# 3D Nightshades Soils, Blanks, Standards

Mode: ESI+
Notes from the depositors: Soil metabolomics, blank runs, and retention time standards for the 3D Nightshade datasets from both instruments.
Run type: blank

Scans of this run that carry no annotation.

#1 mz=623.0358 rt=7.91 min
125.994 <9.5>
168.000 <7.8>
204.974 <8.4>
212.916 <6.7>
227.928 <6.9>
245.941 <15.1>
247.936 <8.7>
248.922 <7.0>
248.983 <7.3>
267.942 <14.0>
269.943 <12.9>
274.926 <8.0>
287.948 <9.9>
289.950 <7.7>
290.925 <11.0>
291.941 <9.1>
292.923 <7.0>
311.945 <6.7>
329.961 <6.5>
331.955 <14.7>
349.968 <6.2>
351.960 <12.5>
353.951 <6.3>
391.980 <8.3>
393.973 <20.6>
413.975 <12.0>
415.972 <17.9>
455.990 <16.6>
457.974 <6.8>
475.992 <22.2>
476.999 <6.8>
477.989 <47.4>
540.001 <100.0>
541.011 <14.4>
558.016 <36.9>
623.030 <87.9>

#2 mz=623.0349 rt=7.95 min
125.990 <9.8>
168.004 <6.1>
212.918 <6.4>
232.921 <8.3>
245.938 <15.7>
246.925 <10.6>
247.934 <8.2>
267.944 <11.2>
269.938 <17.7>
271.933 <6.0>
274.934 <11.9>
285.954 <6.7>
287.949 <15.7>
288.940 <9.3>
289.949 <20.9>
290.929 <12.4>
291.940 <7.8>
309.954 <8.9>
311.948 <8.9>
329.960 <7.4>
331.956 <31.6>
333.955 <8.3>
336.950 <8.3>
373.968 <8.6>
393.971 <26.6>
413.978 <21.7>
415.973 <19.9>
455.985 <29.6>
457.981 <11.7>
476.003 <18.1>
477.991 <46.5>
494.001 <6.4>
540.006 <100.0>
541.013 <16.6>
558.015 <31.5>
623.034 <98.5>

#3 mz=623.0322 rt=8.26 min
168.004 <6.2>
204.979 <7.3>
212.919 <7.2>
226.972 <5.3>
227.991 <5.7>
229.914 <6.1>
245.937 <8.5>
246.928 <13.4>
247.935 <7.6>
254.925 <6.1>
267.940 <8.9>
269.942 <11.2>
274.933 <7.9>
287.952 <9.8>
288.933 <9.6>
290.929 <6.9>
291.954 <5.5>
311.953 <8.2>
331.955 <18.5>
351.963 <8.3>
353.958 <6.8>
373.960 <7.3>
393.972 <24.2>
413.977 <14.8>
415.974 <22.3>
455.986 <30.3>
456.991 <5.3>
457.991 <8.3>
475.992 <22.5>
477.988 <44.4>
478.978 <6.5>
540.006 <98.9>
541.001 <12.0>
558.016 <43.3>
559.016 <6.2>
623.031 <100.0>

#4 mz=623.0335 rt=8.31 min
125.992 <7.4>
182.975 <3.9>
243.952 <4.7>
245.944 <5.9>
246.917 <3.6>
247.940 <5.2>
248.922 <5.3>
265.948 <3.9>
267.950 <11.8>
274.932 <6.3>
285.956 <5.0>
287.947 <7.1>
288.936 <3.8>
289.944 <17.9>
290.933 <11.3>
309.960 <6.4>
311.949 <4.5>
329.969 <6.2>
331.956 <16.3>
333.947 <5.7>
334.935 <5.3>
351.960 <6.2>
391.972 <6.1>
393.969 <29.7>
413.977 <12.0>
415.977 <9.8>
455.988 <16.4>
457.993 <4.0>
475.991 <16.4>
477.989 <38.9>
478.981 <6.2>
540.004 <100.0>
541.009 <7.3>
558.018 <25.8>
559.025 <4.6>
623.030 <84.7>

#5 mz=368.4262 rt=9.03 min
285.901 <7.6>
287.894 <4.9>
324.332 <18.4>
368.430 <100.0>

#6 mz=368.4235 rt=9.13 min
287.902 <5.4>
324.333 <18.5>
368.428 <100.0>

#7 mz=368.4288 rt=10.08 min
285.896 <7.6>
313.903 <4.7>
321.929 <10.4>
324.317 <8.8>
325.324 <5.0>
368.424 <100.0>

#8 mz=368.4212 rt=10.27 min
285.901 <6.5>
295.155 <6.9>
324.325 <31.7>
331.901 <5.5>
337.151 <9.4>
368.425 <100.0>

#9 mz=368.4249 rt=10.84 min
321.917 <11.7>
324.329 <22.7>
368.428 <100.0>
